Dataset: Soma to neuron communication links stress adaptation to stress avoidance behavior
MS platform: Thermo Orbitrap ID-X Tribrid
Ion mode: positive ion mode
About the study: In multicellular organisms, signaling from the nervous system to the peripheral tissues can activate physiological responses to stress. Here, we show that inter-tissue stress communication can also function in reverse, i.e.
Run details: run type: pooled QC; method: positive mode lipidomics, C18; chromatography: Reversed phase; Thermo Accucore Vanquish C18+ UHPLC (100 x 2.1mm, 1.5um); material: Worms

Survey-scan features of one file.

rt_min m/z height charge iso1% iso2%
17.81 680.6184 5.8e5 1 47 -
17.81 860.7173 3.1e5 - - -
17.81 464.2852 2.9e5 1 24 -
17.81 730.5976 2.4e5 - - -
17.86 692.6160 9.4e5 1 49 -
17.86 858.6599 6.6e5 1 64 -
17.86 654.5667 6.4e5 1 55 -
17.86 715.6919 6.2e5 - - -
17.86 886.6916 4.9e5 1 66 -
17.86 682.5984 2.9e5 1 44 -
17.86 626.5716 2.7e5 - - -
17.88 815.6996 1.7e6 1 52 16
17.88 640.6240 1.7e6 1 43 9
17.88 611.5719 1.6e6 1 41 -
17.88 575.5008 1.1e6 - - -
17.88 596.5611 4.5e5 - - -
17.88 810.6807 3.5e5 - - -
17.88 848.7276 3.3e5 1 37 -
17.88 772.6445 2.4e5 1 53 -
17.88 388.2329 1.9e5 - - -
17.88 617.5496 1.7e5 - - -
17.91 680.5820 1.2e6 1 45 -
17.91 708.6137 5.6e5 1 55 -
17.91 744.6132 5.3e5 1 48 -
17.91 850.6736 4.5e5 1 58 -
17.91 810.5979 2.3e5 1 55 -
17.93 782.6033 1.5e5 - - -
17.96 844.6784 8.4e5 1 56 16
17.96 818.6630 4.1e5 1 51 -
17.96 814.6319 3.9e5 1 44 -
17.96 756.6138 2.3e5 1 50 -
17.98 364.2329 4.9e5 - - -
17.98 867.6918 4.5e5 1 59 -
17.98 334.2224 3.4e5 - - -
17.98 593.5978 3.3e5 - - -
17.98 678.6029 2.8e5 - - -
17.98 300.1805 2.0e5 - - -
17.98 290.1961 1.8e5 - - -
18.01 860.7177 1.5e6 1 56 18
18.01 882.6991 3.1e5 - - -
18.01 636.5926 1.6e5 - - -
18.06 877.7360 5.2e5 1 51 16
18.06 786.6389 1.6e5 - - -
18.09 674.6054 1.7e6 1 44 -
18.09 734.6292 1.0e6 1 48 -
18.09 622.6132 6.6e5 - - -
18.09 666.6029 3.7e5 1 47 -
18.09 711.5531 3.0e5 - - -
18.11 568.5660 3.3e5 1 50 -
18.14 727.5655 1.2e6 1 49 -
18.14 756.6131 1.2e6 1 51 -
18.14 645.5426 4.8e5 1 42 -
18.14 668.6190 2.6e5 - - -
18.14 814.6707 2.2e5 1 71 -
18.16 749.5473 1.5e6 1 58 -
18.16 684.6495 1.5e6 1 47 -
18.16 798.7178 1.4e6 1 60 -
18.16 770.6081 4.8e5 - - -
18.16 632.5950 4.5e5 - - -
18.16 697.7177 3.0e5 - - -
18.16 824.6134 2.5e5 - - -
18.16 551.5760 2.0e5 - - -
18.16 678.6391 1.8e5 - - -
18.19 600.5559 1.3e6 1 40 -
18.19 842.7073 9.6e5 - - -
18.19 694.5976 9.1e5 1 52 -
18.19 696.6139 8.2e5 1 47 -
18.19 738.6599 3.0e5 - - -
18.19 711.7301 1.8e5 - - -
18.21 753.4275 8.1e5 - - -
18.21 673.5374 3.4e5 - - -
18.21 374.2536 3.3e5 - - -
18.21 640.6231 3.3e5 - - -
18.21 619.5269 2.6e5 - - -
18.21 614.5716 2.4e5 - - -
18.21 430.3160 2.1e5 - - -
18.24 404.2641 6.3e5 1 19 -
18.24 432.2954 5.7e5 1 21 -
18.24 448.2903 5.4e5 - - -
18.24 392.2643 4.7e5 1 19 -
18.24 388.2692 4.5e5 - - -
18.24 376.2329 4.1e5 - - -
18.24 462.3059 4.1e5 1 22 -
18.24 418.2798 3.9e5 1 23 -
18.24 450.3058 3.8e5 1 20 -
18.24 490.3372 3.3e5 - - -
18.24 360.2380 3.3e5 - - -
18.24 422.2747 2.8e5 - - -
18.24 506.3320 2.8e5 - - -
18.24 434.2746 2.8e5 - - -
18.24 434.3110 2.7e5 - - -
18.24 376.2692 2.5e5 - - -
18.24 460.2903 2.4e5 - - -
18.24 390.2848 2.3e5 - - -
18.24 446.2746 2.2e5 - - -
18.24 378.2485 2.2e5 - - -
18.24 466.3008 2.1e5 - - -
18.24 482.2957 2.0e5 - - -
18.24 414.2848 1.9e5 - - -
18.24 360.2743 1.8e5 - - -
18.24 474.3423 1.8e5 - - -
18.24 564.3741 1.8e5 - - -
18.24 358.2224 1.7e5 - - -
18.24 508.3478 1.7e5 - - -
18.24 358.2587 1.7e5 - - -
18.24 534.3270 1.6e5 - - -
18.24 832.6779 1.6e5 - - -
18.24 480.3165 1.6e5 - - -
18.24 368.2278 1.5e5 - - -
18.27 859.7253 1.4e6 1 53 24
18.27 709.7177 1.1e6 - - -
18.27 604.6022 1.1e6 1 43 -
18.27 714.6240 5.9e5 1 43 -
18.27 1326.2218 5.6e5 1 84 -
18.27 723.7332 5.2e5 - - -
18.27 352.2329 4.0e5 - - -
18.27 392.2278 4.0e5 - - -
18.27 817.7151 3.8e5 1 62 -
18.27 348.2380 2.7e5 - - -
18.27 438.2695 2.4e5 - - -
18.27 430.2797 2.3e5 - - -
18.27 450.2696 2.1e5 - - -
18.27 645.5975 1.9e5 - - -
18.27 432.2590 1.8e5 - - -
18.27 424.2540 1.5e5 - - -
18.27 394.2433 1.5e5 - - -
18.29 1304.2399 1.8e6 1 92 44
18.29 725.6650 1.5e6 1 55 14
18.29 710.6764 1.0e6 1 53 -
18.29 742.6921 9.8e5 1 49 -
18.29 420.2591 4.6e5 - - -
18.29 655.6432 4.5e5 - - -
18.29 408.2590 4.3e5 1 26 -
18.29 747.6480 3.4e5 - - -
18.29 436.2539 2.9e5 - - -
18.29 644.5946 2.8e5 - - -
18.29 760.6444 2.4e5 - - -
18.29 274.2740 2.2e5 - - -
18.29 540.5349 1.9e5 - - -
18.29 826.7850 1.8e5 - - -
18.32 740.6759 1.4e6 1 50 -
18.32 809.4833 1.4e6 1 61 14
18.32 768.7071 1.3e6 1 55 -
18.32 812.7700 4.5e5 - - -
18.32 783.7182 4.3e5 - - -
18.32 732.6130 4.3e5 1 45 -
18.32 810.7540 3.9e5 - - -
18.32 679.5870 2.5e5 - - -
18.32 742.6562 2.1e5 1 55 -
18.34 697.5971 2.9e5 - - -
18.34 719.5793 1.5e5 - - -
18.37 748.6446 1.5e6 1 43 -
18.37 829.7152 1.0e6 1 52 16
18.37 624.5924 6.9e5 1 38 -
18.37 607.5658 5.7e5 - - -
18.37 725.5686 3.8e5 - - -
18.37 864.6894 3.7e5 - - -
18.37 706.6315 3.6e5 1 44 -
18.37 790.6915 3.0e5 - - -
18.37 761.6407 2.7e5 - - -
18.37 920.7095 1.8e5 1 68 -
18.37 729.7080 1.7e5 - - -
18.37 629.5478 1.7e5 - - -
18.42 828.6474 3.2e5 1 51 -
18.44 874.7323 5.2e5 1 56 -
18.44 744.6132 2.9e5 - - -
18.44 846.6603 1.5e5 - - -
18.47 682.5977 1.7e6 1 44 -
18.47 710.6292 7.3e5 1 57 -
18.49 666.6029 3.9e5 1 47 -
18.49 567.5708 3.3e5 - - -
18.49 656.5823 3.2e5 - - -
18.52 624.5924 4.5e5 - - -
18.54 684.6287 4.2e5 - - -
18.54 878.6630 3.7e5 1 60 -
18.54 891.7511 2.9e5 1 66 -
18.57 720.6133 1.1e6 1 51 -
18.57 699.5530 8.6e5 1 44 -
18.57 688.6210 8.0e5 - - -
18.57 746.6290 7.4e5 1 51 -
18.57 764.6757 7.4e5 1 64 -
18.57 711.6971 4.4e5 - - -
18.57 812.6548 3.8e5 1 64 -
18.57 758.6289 3.5e5 1 48 -
18.57 778.6915 3.4e5 - - -
18.57 735.6245 3.3e5 - - -
18.57 840.6862 2.5e5 - - -
18.57 774.6599 2.4e5 1 69 -
18.60 784.7020 1.5e6 1 51 -
18.60 826.7490 6.9e5 - - -
18.60 797.6971 5.2e5 - - -
18.60 858.6936 2.1e5 1 58 -
18.60 650.6084 1.9e5 - - -
18.62 698.6652 1.2e6 1 44 -
18.62 856.7230 6.4e5 1 56 -
18.65 624.6286 1.5e6 1 50 -
18.65 843.7307 4.6e5 1 53 -
18.67 654.6393 8.6e5 1 46 -
18.72 688.6210 1.5e6 1 45 -
18.72 711.6971 7.0e5 1 60 -
